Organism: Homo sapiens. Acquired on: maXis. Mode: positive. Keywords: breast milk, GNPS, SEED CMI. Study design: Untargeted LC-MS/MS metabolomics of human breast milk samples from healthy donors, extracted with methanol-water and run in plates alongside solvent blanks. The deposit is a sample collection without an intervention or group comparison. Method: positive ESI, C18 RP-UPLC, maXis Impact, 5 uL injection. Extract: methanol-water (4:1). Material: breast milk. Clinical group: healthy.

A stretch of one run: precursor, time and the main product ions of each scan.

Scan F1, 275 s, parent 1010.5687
strong (>30%): 169.1322 183.1479 197.1290 205.1184 230.1110 252.1114 280.1660 282.1832 325.1876 365.2051 396.2233 426.2290 448.2357 509.3073 572.3258 572.8342 622.3875 729.4045 730.4011 862.4822
medium (5-30%): 110.0720 211.1435 228.1327 298.1732 299.1715 313.1890 735.4789 863.4815

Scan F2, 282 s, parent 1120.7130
strong (>30%): 183.1495 211.1440 226.1198 245.1291 268.1653 282.1832 318.1436 340.1624 367.2300 410.2412 453.2461 465.2123 473.2382 480.3167 566.3328 578.2977 677.3870 889.5507 1037.5468 1038.0460
medium (5-30%): 136.0766 169.0962 217.1315 233.1283 261.1199 344.1978 523.3195 776.4586

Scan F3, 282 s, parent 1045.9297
strong (>30%): 183.1472 211.1443 226.1193 245.1266 268.1617 367.2344 410.2382 453.2484 578.3027
medium (5-30%): 136.0733 169.0968 198.1238 217.1343 233.1301 261.1202 282.1808 318.1421 340.1777 473.2369 480.3197 566.3334 622.3572 776.4693 889.5621 965.1102 965.7879 1037.5389 1038.0453

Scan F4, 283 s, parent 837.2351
strong (>30%): 136.0758 183.1489 211.1433 226.1174 227.1037 268.1647
medium (5-30%): 115.0839 120.0823 169.0950 197.1317 198.1233 209.0917 217.1345 226.1543 233.1263 245.1309 261.1206 282.1765 318.1479 340.1650 340.1812 410.2389 437.2137 453.2431 465.2153 473.2394 578.3054 776.4814

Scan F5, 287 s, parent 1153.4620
strong (>30%): 136.0755 183.1473 211.1446 217.1310 226.1196 244.1674 245.1290 318.1432 340.1649 410.2382 465.2135 473.2392 566.3290 584.3046 584.8058 636.3002 682.3646 683.3750 776.4586 889.5430 890.5474
medium (5-30%): 169.0955 227.1026 261.1230 268.1660 480.3212 567.3244 578.3032

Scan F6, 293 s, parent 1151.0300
strong (>30%): 183.1481 211.1421 226.1189 245.1268 268.1652 318.1430 340.1578 410.2383 453.2440 473.2397 584.3071 889.5477
medium (5-30%): 198.1224 217.1337 244.1668 282.1790 344.1936 437.2214 465.2193 550.3007 566.3278 578.3054 675.3532 682.3724 682.8680 683.3666 776.4626 942.4954

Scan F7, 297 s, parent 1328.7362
strong (>30%): 226.1185 341.1813 436.2527
medium (5-30%): 120.0798 181.0965 183.1500 211.1425 226.1522 227.1162 294.1930 323.1734 324.1536 340.1742 342.1872 356.1898 410.2420 470.2418 480.3184 511.2817 598.2943 624.3734 887.4857 905.4907 946.5425 1059.6136 1060.6279 1245.6477 1246.6559

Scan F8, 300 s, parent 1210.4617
strong (>30%): 183.1478 211.1438 226.1174
medium (5-30%): 169.0956 169.1345 197.1254 198.1241 226.1525 227.1195 245.1279 268.1668 282.1816 318.1438 323.1688 339.2032 340.1660 354.1748 367.2297 408.2639 410.2367 436.2544 453.2451 473.2361 480.3199 566.3280 598.3002 624.3674 1143.6442

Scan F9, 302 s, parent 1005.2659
strong (>30%): 183.1482 211.1442 226.1178 436.2545
medium (5-30%): 115.0866 129.1001 136.0742 169.1323 197.1269 198.1221 212.1433 226.1513 227.1194 245.1279 268.1654 323.1699 324.2296 327.1664 339.2012 340.1696 354.1748 367.2331 410.2404 453.2446 473.2381 578.3006 598.2972 624.3733

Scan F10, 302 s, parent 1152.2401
strong (>30%): 183.1480 211.1421 226.1179 436.2560
medium (5-30%): 110.0700 197.1224 212.1456 217.1326 226.1524 227.1155 245.1309 322.1708 325.1848 339.2004 340.1823 367.2348 408.2632 410.2344 440.2432 453.2463 473.2407 474.2403 566.3242 572.3250 624.3641 697.3640 862.4798 1143.6379

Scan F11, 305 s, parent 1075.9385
strong (>30%): 183.1487 211.1432 226.1172 323.1689 354.1754
medium (5-30%): 110.0713 120.0828 169.1319 198.1225 226.1542 245.1251 257.1224 396.2248 436.2548 453.2465 470.2382 507.2247 511.2873 572.3292 584.3481 598.3004 624.3692 625.3742 626.3803 640.3776 753.4414 893.4857 968.5600

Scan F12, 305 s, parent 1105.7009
strong (>30%): 183.1484 211.1457 226.1184
medium (5-30%): 110.0730 120.0821 129.1037 169.1321 200.1379 217.1349 227.1154 252.1066 323.1704 327.1697 339.2444 341.1893 382.2379 411.2495 422.2426 436.2532 437.2571 453.2444 454.2506 473.2426 480.3169 533.3146 599.2989 624.3738 697.3666

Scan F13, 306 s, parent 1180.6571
strong (>30%): 211.1426 226.1180 341.1817
medium (5-30%): 110.0699 169.0994 183.1493 198.1220 226.1557 227.1245 239.1153 245.1272 282.1819 323.1710 327.1676 340.1604 342.1829 408.2568 436.2549 470.2462 511.2914 533.3044 598.2900 599.3044 624.3757 625.3756 905.4812 946.5317 1059.6232

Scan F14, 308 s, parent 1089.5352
strong (>30%): 183.1486 211.1442 226.1177 436.2547
medium (5-30%): 115.0853 169.0982 198.1249 212.1451 245.1288 268.1271 286.1397 323.1722 327.1649 339.1999 354.1786 371.2274 381.2106 399.2242 408.2595 422.2434 453.2453 511.2902 598.3027 624.3710 697.3646 890.0131 905.4899 1059.6251

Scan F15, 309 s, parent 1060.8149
strong (>30%): 211.1422 226.1174
medium (5-30%): 110.0744 181.0966 183.1485 197.1281 198.1241 212.1434 217.1351 226.1537 227.1135 245.1268 260.1101 268.1644 324.2236 327.1663 339.2026 340.1652 354.1746 355.1790 410.2401 436.2560 453.2484 473.2354 511.2829 566.3235 624.3771 697.3680

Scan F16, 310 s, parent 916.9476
strong (>30%): 183.1486 211.1437 226.1179
medium (5-30%): 110.0715 136.0760 197.1274 198.1246 217.1338 227.1189 252.1098 323.1707 325.1818 327.1655 354.1766 356.1856 396.2191 436.2512 453.2481 507.2195 511.2850 512.2893 598.3105 624.3713 640.3748 640.8828 697.3684 753.4456 862.4791

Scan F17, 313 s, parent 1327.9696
strong (>30%): 183.1483 226.1169 268.1305 286.1370 381.2133 399.2234 436.2552 470.2469 598.2944 624.3748
medium (5-30%): 185.0877 286.1691 287.1407 323.1739 325.1837 363.2005 365.2032 371.2278 408.2577 422.2458 511.2859 572.3301 625.3675 666.3723 697.3728 1060.6216 1143.6437 1293.0414

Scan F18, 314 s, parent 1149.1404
strong (>30%): 169.1329 183.1477 198.1227 203.1192 211.1418 226.1172 226.1515 257.1228 323.1731 436.2540 453.2477 624.3713
medium (5-30%): 101.0697 197.1271 339.1973 340.1591 354.1788 452.2868 473.2297 487.2747 507.2232 511.2899 578.3058 598.2966 776.4679 862.4713 875.5094 1143.6420

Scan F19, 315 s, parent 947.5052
strong (>30%): 183.1468 211.1419 226.1173
medium (5-30%): 115.0878 136.0756 169.1351 197.1309 198.1241 217.1341 226.1561 227.1055 233.1307 268.1698 282.1820 309.1489 323.1722 327.1657 339.1945 354.1714 367.2383 410.2372 453.2460 511.2870 550.3274 624.3735 677.4081 697.3664 905.4748

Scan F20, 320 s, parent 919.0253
strong (>30%): 183.1503 211.1436 226.1174 323.1687 354.1765
medium (5-30%): 115.0866 120.0816 129.0996 197.1295 198.1226 226.1505 227.1208 245.1260 280.1660 309.1620 327.1608 436.2518 448.2254 507.2209 508.2261 511.2850 550.3030 565.3132 624.3698 640.3749 697.3718 729.4097 862.4688

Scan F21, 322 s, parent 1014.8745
strong (>30%): 183.1488 226.1177
medium (5-30%): 136.0778 198.1250 211.1445 226.1520 228.1320 233.1272 245.1333 249.1627 309.1549 318.1382 323.1728 340.1651 354.1741 408.2570 410.2367 436.2543 437.2436 440.2547 453.2490 473.2437 480.3333 598.3023 624.3699 663.3951 710.9162 741.3765

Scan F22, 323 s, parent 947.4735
strong (>30%): 183.1498 211.1419 226.1179
medium (5-30%): 115.0841 136.0758 146.0944 169.1313 197.1247 198.1275 209.0895 212.1403 217.1317 226.1633 233.1251 245.1275 258.1126 261.1196 318.1412 323.1693 325.1863 340.1609 367.2343 436.2652 453.2403 470.2415 473.2362 563.3006 624.3737

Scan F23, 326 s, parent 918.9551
strong (>30%): 183.1495 211.1431 226.1185 354.1795 624.3726
medium (5-30%): 110.0718 120.0798 198.1265 205.1177 217.1355 227.1229 233.1293 242.1467 245.1296 261.1216 294.1782 323.1685 326.1876 327.1655 355.1769 397.2242 422.2455 436.2573 440.2456 507.2192 511.2941 598.3010 640.3769

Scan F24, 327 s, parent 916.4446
strong (>30%): 183.1490 211.1443 226.1166
medium (5-30%): 110.0719 129.1014 136.0740 198.1228 205.1202 217.1306 227.1188 245.1311 260.1046 295.1827 323.1685 339.2038 342.1830 354.1746 436.2549 453.2523 460.2213 484.7896 507.2166 507.2912 511.2859 625.3632 640.3897 641.3719 663.4152

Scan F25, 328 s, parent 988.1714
strong (>30%): 183.1502 226.1172 436.2529 640.3798
medium (5-30%): 84.0434 101.0722 169.1280 198.1231 211.1416 217.1305 226.1531 242.1528 252.1070 260.1094 295.1745 323.1706 327.1720 354.1765 444.2421 453.2535 507.2273 511.2888 533.3074 624.3801 625.3731 862.4785 881.5140 893.4767

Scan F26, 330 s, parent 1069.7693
strong (>30%): 183.1474 226.1176
medium (5-30%): 110.0699 169.1337 181.0967 198.1229 211.1447 230.1112 239.1136 252.1168 323.1746 339.2050 354.1720 388.1652 426.2302 436.2548 507.2299 534.3126 584.3297 598.3026 624.3734 640.3602 640.3991 753.4368 777.4539 983.8067 1059.6219 1060.6110

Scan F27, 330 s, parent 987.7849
strong (>30%): 183.1466 226.1185
medium (5-30%): 101.0696 110.0693 115.0854 136.0744 198.1210 211.1435 226.1541 245.1305 261.1193 294.1844 309.1516 323.1714 325.1812 354.1808 408.2570 453.2837 464.2210 507.2230 511.2838 598.3008 624.3661 640.3591 663.3726 729.4025 753.4377 850.4874

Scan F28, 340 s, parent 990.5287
strong (>30%): 226.1196
medium (5-30%): 110.0678 136.0753 183.1492 211.1439 212.1434 226.1535 245.1362 286.1390 322.1804 323.1774 327.1684 354.1743 377.2185 444.2302 452.2891 453.2420 459.2538 471.2472 507.2271 575.3352 578.2975 624.3701 631.8756 698.3909 816.3925 894.0043 968.5694

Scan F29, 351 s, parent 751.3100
strong (>30%): 437.1904 438.1985
medium (5-30%): 157.0084 167.0222 195.0229 306.8960 310.0368 324.2156 328.9529 337.1005 340.2332 415.4869 426.6701 429.4852 439.2118 453.2376 474.9767 537.0208 564.9698 589.2433 600.9727 607.5410 611.1263 622.0334 633.8336 637.5372 689.9189 690.6469

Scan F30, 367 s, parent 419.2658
strong (>30%): 247.1211 265.1314
medium (5-30%): 211.1002 229.1117 283.1409
weak (<5%): 189.0073 248.1177 266.1320

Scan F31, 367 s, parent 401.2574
strong (>30%): 247.1199 265.1330
medium (5-30%): 195.1236 211.1032 229.1112 243.9393 248.1249 248.1830 250.1498 264.9498 265.0968 272.9663 283.1370 309.1742 316.9845 332.9484 343.9871 345.1910 401.2563

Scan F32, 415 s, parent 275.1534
strong (>30%): 275.1528
medium (5-30%): 239.1296 257.1398 258.1454
weak (<5%): 115.0023 139.0418 146.9967 147.0354 150.0013 151.0426 170.9447 175.0352 213.1478 234.1030 240.1366 257.2827 273.0042 273.1614

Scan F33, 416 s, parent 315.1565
strong (>30%): 275.1513 293.1624
medium (5-30%): 174.9858 239.1296 257.1425 258.1447 269.0809 276.1538
weak (<5%): 271.1002 273.1205 294.1734 311.1703

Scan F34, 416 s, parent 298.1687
strong (>30%): 275.1516 293.1630
medium (5-30%): 239.1320 257.1406 261.1376 276.1578 277.1857 294.1638
weak (<5%): 97.0645 147.1222 233.1132 240.1313 275.0963 278.1887 279.1465

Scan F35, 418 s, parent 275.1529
strong (>30%): 275.1526
medium (5-30%): 239.1293 257.1423 258.1418
weak (<5%): 84.9598 128.9862 133.0137 145.0724 157.1038 163.0350 166.0252 186.9700 199.0956 209.0372 223.1576 239.0175 240.1327 247.1149 256.9936 259.1749

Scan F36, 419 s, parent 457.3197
strong (>30%): 275.1517 293.1640
medium (5-30%): 239.1315 257.1425 276.1570 311.1716
weak (<5%): 277.1829

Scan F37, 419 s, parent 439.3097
strong (>30%): 275.1535 293.1622
medium (5-30%): 239.1317 257.1395 258.1456
weak (<5%): 171.0157 240.1380 273.1385 275.0827 275.2848

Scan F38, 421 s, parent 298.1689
strong (>30%): 275.1519
medium (5-30%): 131.9333 132.9260 143.1170 145.1435 193.0498 201.0348 207.9891 220.8851 225.1526 231.0842 239.1333 247.0958 252.9597 257.1429 269.1157 276.1527 279.1553 283.0262 293.1653 294.1669
weak (<5%): 84.9568 116.9984 265.1326

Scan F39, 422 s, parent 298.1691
strong (>30%): 275.1537
medium (5-30%): 173.1341 189.1589 239.1303 257.1423 276.1549 279.1411 293.1609
weak (<5%): 157.0454 187.1458 197.1282 199.0685 250.2511 266.9966 267.0616 271.8551 285.1215 296.3499

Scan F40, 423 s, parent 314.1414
strong (>30%): 275.1509 293.1630
medium (5-30%): 105.0343 107.0389 116.9735 130.9818 134.9933 143.0022 146.9991 149.0585 162.9676 183.9950 186.9875 187.0545 194.8601 205.0668 239.1417 250.8801 251.0819 257.1431 258.1511 276.1576 278.1805 279.0339 294.1731 298.1642 309.1446 310.1382

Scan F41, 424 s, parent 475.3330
strong (>30%): 275.1541 293.1621
medium (5-30%): 154.9344 239.1363 257.1427 311.1673
weak (<5%): 318.9854

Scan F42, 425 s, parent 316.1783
strong (>30%): 275.1498
medium (5-30%): 112.9868 132.0074 146.0061 149.0630 165.0372 239.1357 257.1432 258.1534 269.0865 271.1016 276.1557 277.1696 278.2050 289.1099 292.1227 293.1618
weak (<5%): 105.0353 161.0072 181.0439 186.0251 186.9917 193.0603 201.0350 262.1390

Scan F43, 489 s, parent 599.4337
strong (>30%): 337.2036
medium (5-30%): 319.1945 321.2202 338.2091 355.2145

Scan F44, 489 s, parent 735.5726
strong (>30%): 184.0728 379.2802
medium (5-30%): 185.0748
weak (<5%): 247.0355 380.2894

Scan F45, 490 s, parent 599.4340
strong (>30%): 337.2057
medium (5-30%): 319.1938 320.1936 338.2084 355.2136

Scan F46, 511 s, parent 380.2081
strong (>30%): 130.9999 157.0148 161.0097 170.9967 174.9881 181.0494 185.0100 189.0054 199.0292
medium (5-30%): 140.9822 142.9996 145.0146 149.0098 151.0053 155.0163 167.0379 171.0307 176.9921 187.0023 203.0239 213.0435 217.0387 225.0460 239.0590 335.1392 337.1684 339.2178 355.1999

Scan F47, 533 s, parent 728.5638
strong (>30%): 184.0732
medium (5-30%): 109.1034 185.0836 190.9055 306.2862 337.2728 339.2898 340.2913 363.2951 365.1127 390.2735 392.2964 587.5253 666.4872
weak (<5%): 93.0723 107.0860 263.2423 337.2086 338.2784 445.3015 468.3145 543.5215 667.4754 683.7505

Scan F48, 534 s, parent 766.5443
strong (>30%): 341.3032 625.5184 626.5279 627.5354 628.5393
medium (5-30%): 91.0547 97.1081 117.0765 120.9664 133.0989 153.1267 164.0086 184.0751 187.1449 203.1792 269.2315 330.2820 339.2920 340.2952 342.3163 465.3924 603.5386 604.5255 623.4948 629.5446 723.4885 763.5173 766.5400

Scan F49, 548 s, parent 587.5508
strong (>30%): 587.5472
medium (5-30%): 184.0717 197.0536 385.0031 504.3517 558.0106
weak (<5%): 190.0040 200.9664 247.1773 284.8104 313.0229 339.3150 423.3069 447.3365 498.0762

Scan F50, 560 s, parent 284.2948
strong (>30%): 284.2922
medium (5-30%): 95.0832 115.9572 133.9767 135.9685 140.1429 192.8829 198.8696 200.8772 202.8558 210.8808 211.8956 215.8950 220.8805 225.8883 228.8964 233.9043 234.9005 246.8963 247.9372 249.8161 256.8983 266.2806 267.2867
weak (<5%): 97.0995 174.8614 187.0833 282.2197

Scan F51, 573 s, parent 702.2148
strong (>30%): 184.0748 223.0641 285.0101 299.0612 355.0700 359.0281
medium (5-30%): 167.0548 224.0584 225.0455 267.0008 281.0548 282.0538 283.0481 286.0030 297.0814 300.0701 303.0198 339.2869 341.0214 356.0695 357.0651 360.0281 362.0358 371.0999 372.1026 373.0837 429.0862 430.0988
